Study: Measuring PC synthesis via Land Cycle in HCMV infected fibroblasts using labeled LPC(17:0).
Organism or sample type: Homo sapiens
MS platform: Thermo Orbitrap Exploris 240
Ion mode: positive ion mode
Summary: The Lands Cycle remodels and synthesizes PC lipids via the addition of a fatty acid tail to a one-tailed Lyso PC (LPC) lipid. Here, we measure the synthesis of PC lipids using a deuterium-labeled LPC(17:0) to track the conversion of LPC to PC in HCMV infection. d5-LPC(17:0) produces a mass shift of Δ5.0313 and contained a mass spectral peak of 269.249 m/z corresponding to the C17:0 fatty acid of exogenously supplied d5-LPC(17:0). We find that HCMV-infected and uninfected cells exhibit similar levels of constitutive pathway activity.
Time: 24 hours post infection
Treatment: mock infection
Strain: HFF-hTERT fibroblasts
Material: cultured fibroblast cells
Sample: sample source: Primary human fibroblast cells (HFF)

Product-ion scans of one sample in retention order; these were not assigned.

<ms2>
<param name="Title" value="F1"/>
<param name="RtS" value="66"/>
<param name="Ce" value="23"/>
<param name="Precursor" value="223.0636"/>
<mass>63.995 101.849 106.870 123.993 178.061 223.063</mass>
<rel_int>0.12 0.16 0.12 0.13 0.14 1.00</rel_int>
</ms2>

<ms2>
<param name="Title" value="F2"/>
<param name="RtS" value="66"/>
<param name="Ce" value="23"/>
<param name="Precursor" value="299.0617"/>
<mass>53.998 83.940 104.041 152.887 225.127 228.965 299.063</mass>
<rel_int>0.64 0.61 0.56 0.63 0.96 1.00 0.93</rel_int>
</ms2>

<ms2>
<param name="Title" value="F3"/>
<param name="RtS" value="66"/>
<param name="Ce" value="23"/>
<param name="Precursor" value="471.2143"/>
<mass>57.019 132.085 221.084 293.171 312.374 464.236 471.214</mass>
<rel_int>0.15 0.14 0.14 0.13 0.14 0.14 1.00</rel_int>
</ms2>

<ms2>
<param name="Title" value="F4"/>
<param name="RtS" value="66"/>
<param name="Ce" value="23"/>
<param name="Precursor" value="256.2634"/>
<mass>228.967 256.263</mass>
<rel_int>0.01 1.00</rel_int>
</ms2>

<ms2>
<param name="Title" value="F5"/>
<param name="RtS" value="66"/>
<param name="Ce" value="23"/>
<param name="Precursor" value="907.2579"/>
<mass>149.046 160.797 202.089 208.033 220.901 221.084 228.968 235.128 429.088 430.090 432.523 441.183 444.440 466.494 548.889 630.856</mass>
<rel_int>0.53 0.48 0.75 0.54 0.44 0.46 1.00 0.48 0.57 0.80 0.47 0.56 0.47 0.47 0.48 0.48</rel_int>
</ms2>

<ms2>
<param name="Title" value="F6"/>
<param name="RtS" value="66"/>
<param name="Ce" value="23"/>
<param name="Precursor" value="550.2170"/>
<mass>73.969 94.996 103.970 212.051 228.968 274.822 290.949 359.193 435.912</mass>
<rel_int>0.52 0.45 0.48 0.48 1.00 0.57 0.55 0.50 0.47</rel_int>
</ms2>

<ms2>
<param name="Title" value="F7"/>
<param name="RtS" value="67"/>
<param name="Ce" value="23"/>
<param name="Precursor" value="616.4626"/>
<mass>151.980 202.066 202.089 249.093 451.151 474.750 488.930 536.652</mass>
<rel_int>0.56 0.97 1.00 0.50 0.56 0.58 0.60 0.51</rel_int>
</ms2>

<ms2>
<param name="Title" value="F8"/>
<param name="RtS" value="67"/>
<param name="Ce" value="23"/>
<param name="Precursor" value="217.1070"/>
<mass>60.980 121.112 197.048 217.106</mass>
<rel_int>0.22 0.26 0.22 1.00</rel_int>
</ms2>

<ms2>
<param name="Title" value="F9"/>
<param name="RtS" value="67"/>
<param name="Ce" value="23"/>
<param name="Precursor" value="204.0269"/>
<mass>58.008 62.914 70.097 204.027</mass>
<rel_int>0.08 0.09 0.07 1.00</rel_int>
</ms2>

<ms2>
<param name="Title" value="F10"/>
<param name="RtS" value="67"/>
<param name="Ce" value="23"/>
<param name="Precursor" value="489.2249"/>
<mass>89.975 114.061 169.797 275.249 338.785 369.454 399.906</mass>
<rel_int>0.94 0.94 0.95 1.00 0.99 0.91 0.95</rel_int>
</ms2>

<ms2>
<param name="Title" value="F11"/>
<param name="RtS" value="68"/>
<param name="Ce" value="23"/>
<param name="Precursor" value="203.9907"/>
<mass>47.035 50.068 73.971 88.978 120.949 127.068 203.990</mass>
<rel_int>0.10 0.10 0.10 0.11 0.10 0.10 1.00</rel_int>
</ms2>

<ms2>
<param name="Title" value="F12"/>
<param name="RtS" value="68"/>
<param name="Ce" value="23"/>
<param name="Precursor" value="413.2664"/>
<mass>88.978 89.067 91.965 143.106 202.089 313.974 368.800 413.266</mass>
<rel_int>0.14 0.11 0.11 0.11 0.22 0.12 0.12 1.00</rel_int>
</ms2>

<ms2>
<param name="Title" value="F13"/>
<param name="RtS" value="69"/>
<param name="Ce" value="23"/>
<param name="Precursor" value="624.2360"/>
<mass>76.426 180.384 202.089 368.173 531.413</mass>
<rel_int>0.61 0.58 1.00 0.59 0.58</rel_int>
</ms2>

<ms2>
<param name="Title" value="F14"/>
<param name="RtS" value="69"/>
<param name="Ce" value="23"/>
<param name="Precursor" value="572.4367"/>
<mass>66.885 89.060 104.030 256.858 300.113 377.689 388.266 407.148 555.412 569.415</mass>
<rel_int>0.67 0.81 0.71 0.75 0.71 0.82 0.83 0.74 0.99 1.00</rel_int>
</ms2>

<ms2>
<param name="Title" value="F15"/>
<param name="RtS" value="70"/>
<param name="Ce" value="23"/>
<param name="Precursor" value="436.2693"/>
<mass>100.904 106.879 148.816 228.971 236.290</mass>
<rel_int>0.44 0.43 0.46 1.00 0.43</rel_int>
</ms2>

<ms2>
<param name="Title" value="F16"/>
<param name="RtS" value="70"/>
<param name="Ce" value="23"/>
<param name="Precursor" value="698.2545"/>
<mass>80.948 83.884 225.043 228.960 228.973 272.184 295.105 369.122 388.952 398.373 422.673</mass>
<rel_int>0.49 0.40 0.52 1.00 0.51 0.41 0.54 0.73 0.38 0.44 0.49</rel_int>
</ms2>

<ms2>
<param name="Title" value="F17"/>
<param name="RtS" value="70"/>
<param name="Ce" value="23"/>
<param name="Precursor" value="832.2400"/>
<mass>146.994 202.089 221.084 239.095 254.967 281.051 299.062 355.070 384.698 415.037 415.191 416.119 429.088 464.997 503.108 638.759</mass>
<rel_int>0.08 0.12 0.17 0.13 0.09 0.10 0.36 1.00 0.08 0.15 0.09 0.08 0.18 0.08 0.16 0.08</rel_int>
</ms2>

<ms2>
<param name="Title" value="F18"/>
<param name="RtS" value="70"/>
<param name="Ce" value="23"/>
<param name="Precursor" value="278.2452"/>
<mass>81.925 101.978 104.053 105.106 108.994 185.201 228.968 245.914 273.921</mass>
<rel_int>0.84 0.91 0.81 0.77 0.87 0.81 1.00 0.77 0.97</rel_int>
</ms2>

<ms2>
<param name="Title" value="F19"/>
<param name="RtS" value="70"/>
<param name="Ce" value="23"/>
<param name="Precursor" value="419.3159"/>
<mass>78.054 83.065 88.978 179.082 202.089</mass>
<rel_int>0.48 0.51 0.58 0.50 1.00</rel_int>
</ms2>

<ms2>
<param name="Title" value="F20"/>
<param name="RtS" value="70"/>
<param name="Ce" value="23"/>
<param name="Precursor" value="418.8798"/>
<mass>66.599 70.347 71.267 76.242 130.070 154.063 160.724</mass>
<rel_int>0.92 0.82 0.77 0.88 1.00 0.86 0.80</rel_int>
</ms2>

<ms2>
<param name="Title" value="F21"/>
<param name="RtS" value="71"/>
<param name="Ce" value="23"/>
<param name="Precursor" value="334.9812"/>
<mass>88.978 133.986 139.003 144.886 202.089 209.779 230.013 298.332</mass>
<rel_int>0.83 0.51 0.52 0.55 1.00 0.54 0.59 0.57</rel_int>
</ms2>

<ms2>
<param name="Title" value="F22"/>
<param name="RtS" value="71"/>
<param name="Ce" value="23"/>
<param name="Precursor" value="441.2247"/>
<mass>57.918 190.199 202.089 226.798 228.970 240.791 341.832 441.224</mass>
<rel_int>0.03 0.04 0.07 0.04 0.04 0.03 0.04 1.00</rel_int>
</ms2>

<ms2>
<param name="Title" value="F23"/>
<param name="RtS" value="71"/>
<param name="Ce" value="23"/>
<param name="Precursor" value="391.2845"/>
<mass>99.078 115.143 145.072 228.960 274.058 301.935 324.000 338.011</mass>
<rel_int>0.56 0.60 0.58 1.00 0.65 0.62 0.68 0.64</rel_int>
</ms2>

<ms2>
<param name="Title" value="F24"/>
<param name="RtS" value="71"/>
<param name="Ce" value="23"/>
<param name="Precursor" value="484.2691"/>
<mass>113.091 129.999 156.977 202.089 228.967 297.348 327.205 449.951 484.275</mass>
<rel_int>0.36 0.35 0.37 0.82 0.54 0.44 0.36 0.41 1.00</rel_int>
</ms2>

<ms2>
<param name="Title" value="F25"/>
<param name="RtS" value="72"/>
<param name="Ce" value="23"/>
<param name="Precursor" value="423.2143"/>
<mass>101.021 134.162 149.884 202.089 248.271 257.237 262.916 271.179 408.102 423.214</mass>
<rel_int>0.06 0.05 0.06 0.10 0.05 0.05 0.05 0.05 0.06 1.00</rel_int>
</ms2>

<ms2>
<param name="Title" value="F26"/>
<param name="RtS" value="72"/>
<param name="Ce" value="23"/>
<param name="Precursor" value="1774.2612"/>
<mass>154.788 186.697 189.472 202.089 235.336 242.553 264.348 280.215 284.135 389.201 999.398 1230.940 1660.910</mass>
<rel_int>0.54 0.64 0.66 1.00 0.57 0.64 0.58 0.64 0.56 0.61 0.60 0.62 0.66</rel_int>
</ms2>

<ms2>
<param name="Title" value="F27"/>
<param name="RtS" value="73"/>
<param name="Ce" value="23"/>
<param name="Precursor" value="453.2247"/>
<mass>115.459 204.384 212.656 292.871 299.039 453.224</mass>
<rel_int>0.20 0.21 0.23 0.18 0.19 1.00</rel_int>
</ms2>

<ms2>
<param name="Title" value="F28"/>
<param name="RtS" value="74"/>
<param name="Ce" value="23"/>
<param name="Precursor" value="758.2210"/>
<mass>149.045 167.055 221.085 225.043 228.959 228.973 239.095 281.051 295.102 299.062 341.016 355.070 359.029 369.123 415.037 429.089 503.107 758.221</mass>
<rel_int>0.16 0.09 0.25 0.14 0.06 0.09 0.23 0.40 0.08 1.00 0.10 0.48 0.42 0.06 0.46 0.66 0.58 0.07</rel_int>
</ms2>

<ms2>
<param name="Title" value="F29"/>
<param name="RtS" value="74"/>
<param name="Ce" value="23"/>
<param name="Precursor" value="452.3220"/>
<mass>62.012 95.134 190.133 228.965</mass>
<rel_int>0.40 0.44 0.46 1.00</rel_int>
</ms2>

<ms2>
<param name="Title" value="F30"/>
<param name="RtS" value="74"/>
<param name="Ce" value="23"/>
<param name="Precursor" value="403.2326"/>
<mass>88.978 161.919 222.005 233.111</mass>
<rel_int>1.00 0.60 0.68 0.76</rel_int>
</ms2>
